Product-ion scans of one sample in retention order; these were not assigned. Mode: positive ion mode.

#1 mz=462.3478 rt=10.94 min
105.071:271 112.122:223 119.082:234 131.093:303 181.125:234 183.170:276 191.179:282 209.155:345 212.234:308 214.249:260 215.177:351 216.185:292 220.216:282 242.282:436 255.083:218 255.204:308 261.180:250 268.299:372 278.177:276 279.122:303 281.056:244 285.274:223 311.229:244 317.276:234 327.240:345 347.188:276 348.174:324 367.340:287 392.363:319 414.339:244 419.303:462 426.383:282 459.372:250 460.390:250 460.426:239 462.351:999

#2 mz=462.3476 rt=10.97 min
91.054:261 97.104:216 98.982:288 107.085:252 111.118:257 113.014:324 123.118:203 143.089:220 145.095:122 146.098:243 151.146:234 171.137:220 185.130:198 193.198:158 205.191:266 229.191:198 236.064:194 242.285:198 247.232:342 254.283:239 271.247:194 291.098:203 303.138:234 327.232:203 367.321:220 389.257:149 389.328:216 414.265:194 414.387:261 425.287:126 426.518:207 429.388:149 459.419:144 460.263:194 460.380:274 462.351:999

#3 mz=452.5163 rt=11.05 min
94.067:93 137.129:115 146.086:128 152.121:131 163.151:124 166.130:92 183.062:119 184.023:88 184.072:101 187.037:106 198.235:119 208.170:104 215.104:115 219.103:155 226.257:113 229.155:72 240.265:77 242.278:129 247.248:83 250.025:81 252.278:79 256.262:102 256.297:92 296.324:74 336.343:75 363.226:106 369.317:99 393.186:77 400.397:75 406.274:74 408.219:93 413.263:81 414.258:99 427.328:95 450.410:185 452.518:999

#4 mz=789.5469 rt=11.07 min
125.077:48 151.146:50 154.105:78 181.781:50 184.071:999 185.075:124 217.086:50 270.157:51 279.090:64 279.201:52 291.209:53 297.096:52 299.119:71 369.270:61 421.266:58 466.534:141 468.544:78 477.354:62 505.355:50 506.531:66 538.679:54 539.579:67 541.451:49 577.560:55 604.536:57 605.555:80 653.344:56 653.700:62 731.506:55 785.674:55 786.599:105 786.648:68 787.011:50 787.612:117 787.709:173 789.549:560

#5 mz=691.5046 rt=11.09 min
121.063:112 161.039:78 173.074:107 177.109:120 184.886:88 197.068:76 197.166:84 209.187:86 212.090:78 223.133:80 227.070:120 254.266:78 386.303:81 399.304:81 408.316:89 423.396:86 467.551:104 482.473:89 546.614:94 577.376:80 579.144:81 579.365:80 615.324:84 682.262:115 687.620:89 688.391:81 688.674:117 688.751:89 689.493:362 689.558:171 689.601:158 689.617:94 689.663:119 689.673:80 689.770:78 691.510:999

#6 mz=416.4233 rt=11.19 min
114.055:83 125.080:122 147.111:65 153.127:67 175.142:74 176.061:93 179.116:55 212.169:103 237.149:90 239.183:91 255.285:76 269.194:93 270.157:69 273.224:88 294.124:60 295.263:55 328.253:55 357.237:59 360.177:81 369.258:84 369.297:81 373.357:74 374.130:95 378.240:40 383.247:74 401.442:41 414.309:88 414.370:69 416.424:999

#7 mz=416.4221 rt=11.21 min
118.084:86 121.060:75 121.101:79 122.097:65 133.104:81 137.057:96 145.112:147 193.118:108 223.149:53 255.127:62 268.302:79 277.113:115 283.202:46 305.295:74 311.351:45 348.199:55 361.205:57 369.244:62 372.364:63 373.381:81 379.192:82 389.085:89 396.401:98 397.434:62 401.391:89 413.287:65 414.310:60 416.425:999

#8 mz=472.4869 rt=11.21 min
105.079:132 107.088:127 109.105:105 116.068:175 132.096:107 163.100:76 168.098:112 212.193:95 213.010:82 222.179:84 231.093:89 232.999:94 243.286:114 245.263:105 245.292:86 273.294:71 298.309:97 340.316:87 341.323:166 351.218:87 402.416:76 405.228:84 413.311:84 414.375:81 428.355:69 430.345:71 430.378:84 437.296:71 453.858:89 468.553:84 469.312:76 469.401:100 469.542:426 470.381:91 470.548:471 472.484:999

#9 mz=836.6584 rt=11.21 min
95.087:147 124.084:123 144.101:130 167.179:128 171.062:125 184.072:142 185.076:166 216.921:116 226.945:111 242.981:128 249.265:140 283.015:128 290.850:111 299.126:123 307.303:140 327.340:118 337.232:113 342.311:106 466.525:180 467.543:120 473.510:123 474.367:125 527.377:106 628.620:156 685.666:104 701.582:113 745.733:152 778.600:106 795.386:137 799.073:113 816.685:144 832.579:125 833.621:178 833.671:156 834.628:130 836.654:999

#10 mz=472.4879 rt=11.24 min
102.053:67 104.075:57 116.069:47 118.084:55 121.097:63 124.117:61 153.056:65 163.074:87 167.136:63 184.204:44 226.245:77 228.190:46 232.120:66 233.078:39 239.224:42 242.213:55 245.267:73 272.296:39 273.304:58 275.105:42 287.177:63 292.083:55 297.324:51 298.317:122 340.316:45 358.317:46 389.226:41 429.364:42 456.433:52 467.547:44 469.324:55 469.548:304 470.320:41 470.376:219 470.548:131 472.490:999

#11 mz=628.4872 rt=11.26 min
95.087:42 105.065:45 123.094:47 179.177:46 210.196:45 223.093:38 268.999:51 270.279:64 286.311:49 300.200:49 313.269:113 314.269:62 316.186:47 322.295:46 326.247:42 332.249:58 349.227:46 361.167:38 399.255:44 492.558:40 521.585:48 536.601:48 538.593:43 547.008:43 558.909:44 559.600:37 560.502:999 560.587:36 561.504:364 562.496:89 562.514:70 564.294:43 571.514:41 575.546:43 592.567:47 626.339:41

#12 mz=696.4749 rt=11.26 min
111.120:124 117.021:183 148.996:126 149.124:122 153.171:169 157.101:138 160.129:120 161.017:144 163.097:160 164.007:156 173.130:126 176.098:122 181.048:149 183.204:144 235.065:167 253.070:643 254.071:165 258.274:138 287.308:129 309.138:160 311.309:124 337.276:129 369.349:117 425.434:138 429.326:140 440.407:144 466.534:165 527.372:120 560.363:135 560.503:999 579.593:135 639.475:138 657.478:131 693.690:120 694.630:232 694.706:201

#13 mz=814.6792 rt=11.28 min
132.103:97 146.981:135 184.069:999 185.076:163 206.144:100 207.999:108 208.893:93 225.078:91 247.246:125 253.062:197 253.273:116 264.269:305 271.083:104 276.167:123 277.093:119 277.215:95 292.273:99 335.326:106 340.977:102 352.362:176 466.536:173 493.534:97 560.497:250 605.591:133 605.627:176 607.571:91 616.594:300 617.606:97 634.611:91 635.621:157 757.538:118 796.674:280 797.731:99 811.580:282 812.747:100 814.686:207

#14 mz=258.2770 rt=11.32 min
103.053:53 109.069:56 116.068:67 119.074:84 121.075:58 126.084:56 130.032:55 130.067:43 133.046:51 136.088:35 137.070:40 137.835:46 142.063:53 146.059:159 147.068:170 149.076:54 150.075:74 173.109:36 174.052:43 175.060:999 176.064:118 184.069:48 187.056:111 188.068:120 188.120:70 189.067:58 190.076:52 198.092:52 212.088:42 213.143:62 214.105:50 215.142:45 216.124:39 219.069:51 240.101:57 250.185:52

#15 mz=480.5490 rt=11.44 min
97.100:49 128.068:52 172.109:43 242.154:59 242.241:49 242.283:56 254.282:112 254.315:54 256.008:33 256.262:55 257.202:36 258.279:84 282.310:41 289.882:40 299.185:48 303.160:42 339.292:32 390.110:37 421.806:33 460.900:31 461.442:46 464.499:88 465.546:42 475.924:42 476.058:28 478.320:23 478.515:75 480.552:999

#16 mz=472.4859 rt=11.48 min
116.053:76 172.119:92 206.149:73 260.200:53 262.183:44 283.195:64 291.070:78 301.279:80 327.134:53 344.248:41 359.299:87 368.732:53 369.320:96 386.176:57 389.370:59 401.196:64 429.330:71 469.546:94 470.305:73 470.384:60 470.541:60 472.486:999

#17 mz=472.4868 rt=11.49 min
149.018:105 166.053:67 178.996:49 180.118:78 195.827:54 197.922:46 226.248:65 228.259:75 230.212:40 255.280:49 256.287:46 286.302:60 312.327:73 335.231:76 349.235:52 358.328:46 367.188:91 396.322:38 403.266:48 403.321:83 403.373:41 405.312:75 413.259:44 427.315:41 429.265:49 429.384:71 452.517:71 456.424:70 468.544:60 469.104:40 469.422:60 469.534:187 470.366:214 470.508:44 472.488:999

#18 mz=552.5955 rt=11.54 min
97.104:157 98.983:173 137.052:149 226.243:178 253.035:167 254.278:460 255.284:199 258.267:160 263.249:167 266.280:175 267.156:160 268.300:175 278.278:170 282.312:842 283.253:157 283.286:154 283.311:633 284.291:290 286.303:293 286.334:175 288.326:149 296.331:256 311.273:175 323.309:154 370.321:183 464.515:207 492.549:999 493.548:356 494.559:251 507.442:154 507.565:248 521.576:154 534.570:175 549.311:173 550.600:426 550.631:659

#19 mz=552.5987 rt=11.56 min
156.988:147 168.172:174 198.862:158 206.160:166 212.091:152 212.236:198 225.107:155 254.283:670 256.260:160 264.264:307 266.286:294 268.297:596 269.300:219 282.314:999 283.265:158 283.313:283 284.313:150 285.309:200 286.318:280 330.291:147 345.318:195 355.379:166 365.140:198 451.510:176 482.529:238 483.538:203 492.551:841 493.549:619 494.554:235 506.572:224 534.567:216 535.558:342 549.573:307 549.620:163 550.563:310 550.618:590

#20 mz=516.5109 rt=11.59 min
124.087:133 137.098:85 137.126:96 177.091:81 206.883:78 254.241:175 264.261:101 266.893:72 269.315:135 270.314:135 274.204:114 282.289:81 283.285:110 283.308:101 287.327:79 295.188:92 305.318:85 324.274:81 379.261:76 401.159:81 414.285:72 417.366:103 426.348:81 433.243:81 439.805:85 449.231:123 472.380:94 473.365:87 499.477:76 501.456:81 514.310:108 514.433:94 514.532:999 514.589:200 514.629:96

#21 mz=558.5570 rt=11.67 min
124.086:141 195.097:135 213.163:159 239.125:177 255.225:162 256.280:198 259.277:144 273.185:165 283.312:150 286.301:156 291.199:174 293.251:144 297.282:204 301.282:150 304.267:243 305.256:168 336.950:156 346.168:168 347.349:198 355.184:150 361.253:132 363.249:177 366.361:150 367.225:177 391.287:132 397.913:147 399.254:129 470.869:138 488.484:141 516.508:129 517.510:135 539.501:138 555.551:174 556.392:150 556.580:249 558.557:999

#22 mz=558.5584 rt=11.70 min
123.041:115 123.091:115 124.086:148 128.142:119 163.069:117 176.075:144 182.860:108 237.187:135 258.270:128 259.281:110 261.141:101 269.296:139 270.288:110 281.285:139 286.321:135 289.201:103 296.296:126 297.259:137 300.730:137 303.235:117 306.219:108 323.302:121 361.152:110 387.236:164 440.198:126 459.206:101 474.271:132 475.437:103 493.516:105 513.386:117 516.527:132 517.512:168 527.271:126 550.123:144 556.548:229 558.558:999

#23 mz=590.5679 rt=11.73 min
151.073:160 153.110:129 168.106:138 170.156:134 176.078:122 208.029:169 235.140:124 247.245:110 281.218:110 281.302:124 282.287:171 284.306:138 286.310:162 306.272:141 307.311:120 308.321:115 321.882:110 323.297:190 324.316:122 326.355:160 337.324:115 353.277:127 423.301:124 438.491:134 494.512:120 503.360:136 521.459:122 543.490:155 545.420:131 570.584:120 587.469:256 587.517:258 588.496:192 588.509:188 588.545:230 590.566:999

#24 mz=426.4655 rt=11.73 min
111.042:204 123.078:241 151.144:213 172.168:368 173.172:245 177.163:191 181.077:236 184.204:268 191.030:281 198.101:345 198.223:241 201.202:263 202.221:191 209.071:191 213.086:300 213.248:286 226.251:440 227.266:254 231.236:209 245.118:223 254.291:504 257.246:232 259.285:191 265.101:223 270.250:200 280.306:300 281.295:218 298.317:195 309.236:241 312.310:259 389.846:268 392.240:227 406.434:245 410.475:213 424.445:608 426.465:999

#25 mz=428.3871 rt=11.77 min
132.101:51 137.129:49 161.050:52 165.096:52 166.097:52 170.185:55 181.152:57 183.062:75 184.207:54 187.154:46 198.221:45 202.216:62 225.069:62 226.247:127 230.238:61 241.280:50 242.241:46 254.280:71 258.271:146 277.203:69 283.316:46 311.294:68 311.345:48 312.296:45 314.344:46 325.358:52 327.143:73 350.433:69 355.332:52 373.366:62 387.280:58 409.385:45 413.362:50 426.297:64 426.465:335 428.388:999

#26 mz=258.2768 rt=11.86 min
92.049:36 111.080:35 116.068:43 119.025:38 120.040:35 120.077:36 124.090:31 128.063:36 130.064:106 133.052:100 133.087:47 134.068:45 146.060:38 147.064:205 148.075:31 148.981:39 149.129:35 149.916:53 159.068:41 174.054:54 175.061:999 176.032:32 176.065:71 184.071:33 185.081:51 186.083:39 187.104:37 188.068:233 189.077:36 201.102:60 212.094:43 213.108:31 215.124:36 216.122:42 216.152:41 217.111:51

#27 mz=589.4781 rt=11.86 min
95.086:189 96.053:184 97.076:143 98.082:166 179.102:224 197.150:189 209.070:163 222.187:198 226.951:151 250.251:166 253.228:154 256.266:160 264.269:146 281.307:157 284.282:198 286.307:213 288.995:146 300.275:137 303.307:151 307.310:195 314.329:143 327.116:137 364.320:178 429.371:181 482.545:160 541.516:143 542.481:175 560.602:192 572.549:157 586.493:198 586.532:154 587.487:207 587.525:166 587.563:137 587.598:230 589.481:999

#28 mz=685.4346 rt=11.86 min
115.113:86 147.067:154 149.056:110 166.096:86 183.207:91 191.178:100 195.143:101 221.080:123 225.042:100 226.032:83 237.036:97 239.091:83 260.155:88 287.001:86 296.103:126 301.040:109 306.118:85 319.169:138 340.283:88 342.025:126 346.213:97 355.070:121 356.914:83 357.060:154 359.023:145 361.025:92 394.281:88 420.010:86 429.090:104 431.098:107 615.484:227 619.534:279 620.526:120 683.555:85 683.589:127 685.435:999

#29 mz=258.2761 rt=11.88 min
115.068:62 119.071:55 119.968:66 120.075:66 130.062:55 133.048:80 142.049:60 143.079:80 144.079:43 146.058:284 147.063:212 147.087:40 148.069:135 149.080:60 149.104:67 161.042:63 161.067:57 162.060:68 163.081:50 165.085:39 174.052:124 174.088:41 175.061:999 175.099:79 175.178:38 176.064:202 181.065:70 186.052:46 188.070:254 189.069:66 190.079:61 199.100:82 200.108:70 202.115:43 215.094:66 230.103:43

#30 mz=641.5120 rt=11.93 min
97.104:81 143.077:86 149.134:121 151.153:136 190.078:83 231.088:86 238.220:111 252.273:96 253.268:131 255.226:96 260.169:81 264.267:355 275.157:98 281.232:138 282.275:167 286.310:103 287.308:159 288.941:93 299.336:108 311.299:93 352.344:83 357.366:83 369.332:94 413.259:104 492.545:108 503.293:93 510.551:260 515.560:85 574.518:232 585.543:98 602.581:91 602.735:81 603.496:85 623.621:119 639.407:121 641.509:999

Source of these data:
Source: Homo sapiens
MS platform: maXis
Study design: Sputum from cystic fibrosis patients was cultured at different pH values (5 to 8.5) to see how pH changes the sputum metabolome. Each patient sample is compared across the pH series, with uncultured sputum and a control series (Con) also included.
Sample: dose: pH 8.5; treatment: culture in medium at set pH; clinical group: cystic fibrosis; material: cystic fibrosis sputum
Dataset: WinCF pH Experiment Dec 2015
Keywords: Cystic Fibrosis
